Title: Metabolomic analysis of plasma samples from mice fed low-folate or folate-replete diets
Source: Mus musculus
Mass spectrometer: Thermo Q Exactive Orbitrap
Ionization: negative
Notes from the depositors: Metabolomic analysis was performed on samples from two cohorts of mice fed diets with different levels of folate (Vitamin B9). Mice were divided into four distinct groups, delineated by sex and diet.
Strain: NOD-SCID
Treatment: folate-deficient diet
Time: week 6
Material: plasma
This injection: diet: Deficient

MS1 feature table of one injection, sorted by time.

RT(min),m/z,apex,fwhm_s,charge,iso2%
11.66,885.557,4.1e5,70,-,-
11.66,390.042,7.5e4,12,-,-
11.66,94.982,7.4e4,11,-,-
11.66,372.068,6.4e4,11,-,-
11.68,302.148,4.3e5,11,1,-
11.68,296.123,1.0e5,11,-,-
11.68,324.130,5.6e4,10,-,-
11.68,400.125,3.8e4,11,-,-
11.70,372.119,7.5e4,11,-,-
11.70,209.031,6.3e4,14,-,-
11.72,394.101,4.9e4,11,-,-
11.74,351.058,1.7e5,12,1,-
11.74,289.068,5.9e4,11,-,-
11.74,256.896,5.5e4,59,-,-
11.76,271.058,4.9e4,9,-,-
11.76,253.983,4.5e4,19,-,-
11.78,330.961,4.3e5,12,1,5
11.78,149.003,1.2e5,9,-,-
11.78,408.939,1.2e5,12,1,-
11.78,329.965,1.0e5,12,-,-
11.78,118.999,9.4e4,11,-,-
11.78,149.014,6.4e4,11,-,-
11.80,260.126,1.6e5,12,-,-
11.80,103.004,5.4e4,17,-,-
11.80,290.951,4.6e4,8,-,-
11.82,251.987,2.2e5,12,-,-
11.82,196.929,1.1e5,69,-,-
11.82,170.992,1.1e5,9,-,-
11.82,268.968,8.3e4,11,-,-
11.84,238.128,5.5e4,70,-,-
11.86,146.046,9.9e4,9,-,-
11.90,372.939,4.2e4,14,-,-
11.92,79.957,1.0e5,8,-,-
11.92,246.992,5.7e4,17,-,-
11.92,268.953,4.7e4,13,-,-
11.92,350.957,4.6e4,15,-,-
11.92,231.088,4.1e4,27,-,-
11.92,292.972,3.8e4,12,-,-
11.94,151.040,3.5e5,19,1,-
11.96,252.979,1.6e5,9,-,-
11.96,205.973,1.5e5,14,-,-
11.96,186.000,1.2e5,13,-,-
11.96,319.929,5.6e4,13,-,-
11.96,202.974,4.6e4,12,-,-
11.96,280.903,4.3e4,39,-,-
11.98,143.108,3.4e5,53,-,-
11.98,221.952,1.9e5,12,-,-
11.98,200.969,1.3e5,14,-,-
11.98,112.937,9.6e4,14,-,-
11.98,125.025,9.0e4,14,-,-
11.98,224.916,7.6e4,65,-,-
11.98,187.025,7.5e4,11,-,-
11.98,482.940,6.7e4,14,-,-
11.98,257.925,5.7e4,39,-,-
11.98,261.944,5.1e4,12,-,-
11.98,180.959,4.5e4,30,-,-
11.98,277.145,4.2e4,76,-,-
11.98,116.929,4.0e4,58,-,-
12.00,79.957,1.2e5,8,-,-
12.00,168.982,1.0e5,12,-,-
12.00,122.968,7.1e4,52,-,-
12.00,140.015,3.8e4,13,-,-
12.02,136.008,2.1e5,14,-,-
12.02,220.937,5.1e4,37,-,-
12.02,197.959,4.4e4,39,-,-
12.04,78.959,2.5e5,6,-,-
12.04,335.903,5.3e4,20,-,-
12.04,166.975,4.0e4,9,-,-
12.04,274.907,3.9e4,51,-,-
12.04,156.955,3.8e4,12,-,-
12.06,105.936,2.0e5,221,-,-
12.06,639.138,1.3e5,12,1,-
12.06,236.024,6.9e4,9,-,-
12.06,313.005,6.9e4,19,-,-
12.06,661.120,5.8e4,11,-,-
12.06,616.154,5.4e4,9,-,-
12.06,188.940,4.6e4,36,-,-
12.08,308.073,2.2e5,12,2,-
12.08,139.007,1.5e5,14,-,-
12.08,633.131,1.3e5,12,1,-
12.08,614.152,6.5e4,11,-,-
12.08,328.926,3.9e4,33,-,-
12.08,677.095,3.9e4,11,-,-
12.10,232.925,2.3e5,55,-,-
12.10,78.959,2.2e5,8,-,-
12.10,305.069,2.0e5,12,2,-
12.10,162.961,7.7e4,33,-,-
12.10,655.112,6.2e4,12,-,-
12.10,282.008,6.1e4,17,-,-
12.10,145.099,5.1e4,19,-,-
12.10,236.922,4.9e4,44,-,-
12.10,861.556,4.4e4,69,1,-
12.10,406.903,4.4e4,25,-,-
12.10,396.866,3.8e4,23,-,-
12.12,210.932,5.1e4,52,-,-
12.12,206.047,4.6e4,39,-,-
12.14,336.899,1.4e5,19,-,-
12.14,173.958,1.1e5,55,-,-
12.14,887.566,9.9e4,53,1,-
12.14,298.914,6.0e4,42,-,-
12.14,134.973,4.8e4,39,-,-
12.16,258.921,1.7e5,52,-,-
12.16,340.932,1.3e5,8,-,-
12.16,262.954,8.6e4,8,-,-
12.16,310.903,7.1e4,51,-,-
12.16,156.944,5.9e4,39,-,-
12.16,155.947,5.9e4,38,-,-
12.16,233.925,5.0e4,11,-,-
12.16,289.950,4.9e4,8,-,-
12.16,228.932,4.2e4,32,-,-
12.16,189.041,4.1e4,25,-,-
12.18,288.950,4.4e5,10,-,-
12.18,210.973,2.1e5,10,-,-
12.18,554.125,1.0e5,11,1,-
12.18,270.940,9.0e4,10,-,-
12.18,174.955,8.0e4,44,-,-
12.18,276.932,6.7e4,40,-,-
12.18,348.917,4.4e4,8,-,-
12.20,198.955,1.5e5,71,-,-
12.20,366.928,1.3e5,10,1,-
12.20,287.954,9.9e4,10,-,-
12.20,209.976,5.3e4,8,-,-
12.20,94.983,5.2e4,38,-,-
12.20,217.072,4.2e4,71,-,-
12.20,373.040,4.0e4,6,-,-
12.20,140.979,3.8e4,47,-,-
12.22,247.058,5.6e4,7,-,-
12.24,348.904,2.7e5,5,-,-
12.24,270.926,2.3e5,5,-,-
12.24,216.919,1.4e5,6,-,-
12.24,229.003,6.0e4,7,-,-
12.24,236.912,4.6e4,6,-,-
12.24,224.907,4.2e4,5,-,-
12.26,330.893,1.9e5,6,-,-
12.26,218.945,1.6e5,6,-,-
12.26,253.915,1.4e5,6,-,-
12.26,238.892,1.4e5,6,-,-
12.26,158.935,1.3e5,6,-,-
12.26,449.025,8.6e4,5,-,-
12.26,374.900,6.6e4,5,-,-
12.26,336.869,6.4e4,6,-,-
12.26,356.889,5.5e4,6,-,-
12.26,278.912,5.1e4,16,-,-
12.28,254.912,1.4e5,7,-,-
12.28,176.934,1.2e5,11,-,-
12.28,427.998,6.4e4,16,-,-
12.28,414.838,4.4e4,11,-,-
12.30,111.009,4.2e5,7,-,-
12.30,456.809,2.7e5,13,-,-
12.30,576.759,7.1e4,8,-,-
12.30,79.957,6.3e4,11,-,-
12.30,547.947,4.6e4,6,-,-
12.30,185.893,4.5e4,8,-,-
12.30,525.966,4.1e4,9,-,-
12.32,308.049,2.2e5,16,-,-
12.32,352.834,1.6e5,13,-,-
12.32,134.865,1.5e5,14,-,-
12.32,107.934,1.2e5,222,-,-
12.32,338.855,1.2e5,12,-,-
12.32,175.937,1.2e5,11,-,-
12.32,472.783,9.9e4,12,-,-
12.32,134.916,7.6e4,18,-,-
12.32,156.927,7.6e4,11,-,-
12.32,248.974,6.3e4,76,-,-
12.34,292.895,1.6e5,8,-,-
12.34,238.880,8.8e4,12,-,-
12.34,136.940,8.5e4,16,-,-
12.34,136.863,7.5e4,20,-,-
12.34,256.891,5.1e4,8,-,-
12.34,414.821,4.5e4,8,-,-
12.35,85.030,4.4e5,6,-,-
12.35,195.927,4.4e5,11,-,-
12.35,176.917,3.9e5,9,-,-
12.35,218.906,3.8e5,13,-,-
12.35,254.895,3.0e5,8,-,-
12.35,280.891,8.7e4,8,-,-
12.35,434.827,8.3e4,9,-,-
12.35,198.920,7.3e4,9,-,-
12.35,396.826,7.3e4,9,-,-
12.35,374.854,5.7e4,8,-,-
12.35,330.852,5.1e4,14,-,-
12.35,221.183,4.3e4,36,-,-
12.37,97.960,3.6e5,9,-,-
12.37,232.884,2.8e5,13,-,-
12.37,314.877,2.4e5,11,-,-
12.37,330.843,2.2e5,13,-,-
12.37,406.016,1.4e5,11,-,-
12.37,276.877,1.4e5,9,-,-
12.37,79.957,1.1e5,7,-,-
12.37,254.904,1.1e5,13,-,-
12.37,294.887,9.2e4,14,-,-
12.37,261.150,7.3e4,21,-,-
12.37,218.914,6.9e4,14,-,-
12.37,198.928,5.8e4,8,-,-
12.37,259.840,4.9e4,7,-,-
12.37,99.020,3.9e4,12,-,-
12.39,138.971,1.9e5,13,-,-
12.39,358.869,5.8e4,9,-,-
12.39,458.805,4.3e4,12,-,-
12.39,353.899,4.3e4,7,-,-
12.41,434.814,2.3e5,12,-,-
12.41,114.936,1.2e5,131,-,-
12.41,205.160,7.8e4,32,-,-
12.41,217.909,7.2e4,12,-,-
12.41,152.918,6.0e4,20,-,-
12.41,554.765,6.0e4,12,-,-
12.41,239.060,4.5e4,46,-,-
12.41,169.124,4.5e4,29,-,-
12.43,296.974,1.8e5,8,-,-
12.43,295.977,6.9e4,6,-,-
12.43,216.898,6.8e4,15,-,-
12.45,288.988,3.9e5,8,-,-
12.45,191.089,1.6e5,16,-,-
12.45,408.924,1.3e5,7,-,-
12.45,390.037,1.3e5,5,-,-
12.45,312.933,1.1e5,8,-,-
12.45,218.945,1.1e5,7,-,-
12.45,120.938,4.3e4,22,-,-
12.47,96.978,1.5e5,295,-,-
12.47,238.892,1.1e5,7,-,-
12.47,206.946,6.7e4,8,-,-
12.49,125.900,2.3e5,11,-,-
12.49,430.919,9.1e4,7,-,-
12.49,449.953,8.1e4,6,-,-
12.49,405.017,7.4e4,8,-,-
12.49,332.939,7.2e4,9,-,-
12.49,232.998,4.7e4,13,-,-
12.49,406.993,4.7e4,5,-,-
12.49,354.933,4.5e4,12,-,-
12.49,186.116,4.1e4,23,-,-
12.49,128.987,4.0e4,9,-,-
12.51,450.949,4.0e5,7,1,-
12.51,143.108,3.8e5,27,-,-
12.51,126.989,1.8e5,13,-,-
12.51,217.017,1.5e5,12,-,-
12.51,332.951,1.1e5,13,-,-
12.51,154.999,1.0e5,12,-,-
12.51,310.957,9.7e4,10,-,-
12.51,432.938,8.2e4,9,-,-
12.51,169.000,5.1e4,13,-,-
12.51,336.869,4.8e4,14,-,-
12.51,246.978,4.7e4,8,-,-
12.51,155.072,4.6e4,9,-,-
12.51,279.953,4.4e4,10,-,-
12.51,288.919,3.9e4,9,-,-
12.53,231.000,2.9e5,12,-,-
12.53,189.125,2.2e5,14,-,-
12.53,213.002,2.1e5,13,-,-
12.53,405.030,1.2e5,8,-,-
12.53,252.982,1.1e5,14,-,-
12.53,173.046,5.9e4,8,-,-
12.53,170.119,4.7e4,59,-,-
12.53,250.987,4.6e4,12,-,-
12.53,216.020,4.4e4,13,-,-
12.53,176.029,4.3e4,13,-,-
12.53,150.002,4.1e4,23,-,-
12.55,234.984,1.2e5,16,-,-
12.55,310.979,6.6e4,13,-,-
12.55,332.961,6.2e4,8,-,-
12.55,156.067,4.2e4,7,-,-
12.57,147.030,2.9e5,20,-,-
12.57,190.951,1.7e5,19,-,-
12.57,130.999,5.4e4,13,-,-
12.57,367.062,4.2e4,6,-,-
12.59,157.015,1.6e5,9,-,-
12.59,216.919,9.1e4,22,-,-
12.59,94.982,8.4e4,15,-,-
12.59,228.976,4.6e4,13,-,-
12.61,205.036,9.5e4,14,-,-
12.63,238.902,4.7e4,25,-,-
12.65,154.948,3.6e5,8,-,-
12.65,158.935,9.1e4,26,-,-
12.65,308.058,5.5e4,55,-,-
12.65,118.952,4.2e4,55,-,-
12.65,273.014,4.1e4,14,-,-
12.67,78.959,1.3e5,6,-,-
12.67,285.155,8.2e4,13,-,-
12.67,251.033,4.7e4,11,-,-
12.67,260.874,4.2e4,20,-,-
12.69,125.900,2.3e5,30,-,-
12.71,264.952,7.3e4,49,-,-
12.71,251.042,5.3e4,13,-,-
12.71,236.912,4.7e4,26,-,-
12.71,270.926,4.0e4,14,-,-
12.73,143.108,3.3e5,23,-,-
12.73,78.959,1.3e5,5,-,-
12.73,305.049,1.0e5,19,-,-
12.73,153.067,4.7e4,25,-,-
12.77,257.925,5.5e4,63,-,-
12.77,239.017,5.3e4,49,-,-
12.77,306.077,4.5e4,54,-,-
12.79,191.013,1.3e5,11,-,-
12.79,208.935,7.9e4,26,-,-
12.81,259.921,4.1e4,60,-,-
12.82,78.959,1.2e5,20,-,-
12.84,258.921,1.8e5,63,-,-
12.84,154.999,9.4e4,11,-,-
12.84,234.914,7.5e4,34,-,-
12.88,159.114,8.4e4,14,-,-
12.88,156.944,7.0e4,46,-,-
12.92,336.899,1.5e5,46,-,-
12.92,292.892,1.4e5,29,-,-
12.92,139.007,1.1e5,36,-,-
12.92,310.903,7.4e4,29,-,-
12.92,252.925,5.3e4,34,-,-
12.94,170.997,1.1e5,32,-,-
12.94,294.180,6.7e4,314,-,-
12.94,194.906,5.1e4,36,-,-
12.96,174.947,1.8e5,47,-,-
12.98,154.063,8.2e4,41,-,-
13.00,173.958,1.7e5,36,1,-
13.00,188.940,7.3e4,50,-,-
13.02,237.125,3.4e5,314,-,-
13.02,232.925,3.3e5,37,-,-
13.02,174.955,1.2e5,37,-,-
13.02,298.914,9.1e4,58,1,-
13.02,155.947,8.6e4,36,-,-
13.02,134.973,6.7e4,43,-,-
13.02,158.945,5.1e4,49,-,-
13.02,396.866,3.9e4,32,-,-
13.02,335.903,3.8e4,44,-,-
13.04,224.916,5.7e4,43,-,-
13.04,222.916,4.0e4,39,-,-
13.07,406.904,7.7e4,46,-,-
13.07,233.925,5.4e4,40,-,-
13.09,204.914,6.5e4,45,-,-
13.09,234.922,3.9e4,26,-,-
13.11,194.940,9.1e4,39,-,-
13.13,162.961,1.3e5,49,-,-
13.13,328.926,8.2e4,46,-,-
13.15,358.881,6.0e4,42,-,-
13.15,220.937,5.8e4,60,-,-
13.17,293.176,3.3e5,315,-,-
13.17,156.955,5.1e4,34,-,-
13.19,206.950,4.2e4,47,-,-
13.21,180.959,5.4e4,43,-,-
13.21,320.896,4.9e4,47,1,-
13.25,314.887,4.1e4,43,-,-
13.27,228.932,8.7e4,39,-,-
13.29,143.108,2.9e5,7,-,-
13.29,78.959,9.4e4,12,-,-
13.29,280.904,6.5e4,53,-,-
13.43,386.034,3.9e5,12,1,9
13.43,408.016,6.2e4,12,-,-
13.45,389.038,9.8e4,13,-,-
13.53,265.058,1.6e5,28,-,-
13.53,269.073,4.2e4,27,-,-
13.53,141.067,3.8e4,49,-,-
13.55,143.108,3.2e5,30,-,-
13.55,203.089,9.5e4,30,1,-
13.59,181.060,6.4e4,23,-,-
13.59,229.081,4.4e4,24,-,-
13.61,331.185,6.7e4,19,1,20
13.65,353.179,6.3e4,18,-,-
13.65,219.067,5.0e4,27,-,-
13.65,251.063,4.1e4,28,-,-
13.67,185.091,2.3e5,25,1,-
13.67,153.113,2.1e5,22,-,-
13.71,96.009,8.5e4,66,-,-
13.73,287.040,4.4e4,31,-,-
13.75,291.056,8.0e4,34,-,-
13.79,243.082,4.1e4,31,-,-
13.81,313.187,2.9e5,33,1,-
13.81,321.201,3.8e4,16,-,-
13.81,357.028,3.8e4,16,-,-
13.87,173.105,3.3e5,5,-,-
13.87,319.064,8.7e4,29,-,-
13.87,280.904,4.6e4,28,-,-
13.91,204.914,5.0e4,24,-,-
13.91,206.950,3.8e4,17,-,-
13.93,228.932,5.1e4,18,-,-
13.97,329.013,7.1e4,11,-,-
14.01,143.108,3.2e5,14,-,-
14.01,341.193,1.7e5,17,1,-
14.07,279.069,4.7e4,30,-,-
14.09,293.064,1.3e5,25,1,-
14.09,253.077,6.3e4,28,-,-
14.09,271.082,4.3e4,22,-,-
14.11,178.060,4.3e5,25,1,-
14.11,235.079,2.3e5,29,-,-
14.11,347.217,1.4e5,16,-,-
14.11,301.051,1.1e5,36,-,-
14.11,213.085,6.6e4,22,-,-
14.11,401.189,4.9e4,18,-,-
14.13,156.078,2.5e5,20,1,-
14.13,379.207,2.2e5,18,1,-
14.13,521.329,1.5e5,13,1,-
14.13,211.061,9.1e4,23,-,-
14.13,565.295,6.2e4,16,1,-
14.13,221.155,4.6e4,206,-,-
14.13,194.034,3.9e4,22,-,-
14.15,391.181,1.4e5,19,-,-
14.15,384.193,1.3e5,23,-,-
14.15,229.062,5.1e4,25,-,-
14.15,362.149,5.0e4,31,-,-
14.17,531.337,7.9e4,13,-,-
14.17,385.174,5.0e4,14,-,-
14.17,357.225,4.9e4,14,-,-
14.17,173.113,4.9e4,19,-,-
14.19,138.094,3.7e5,17,-,-
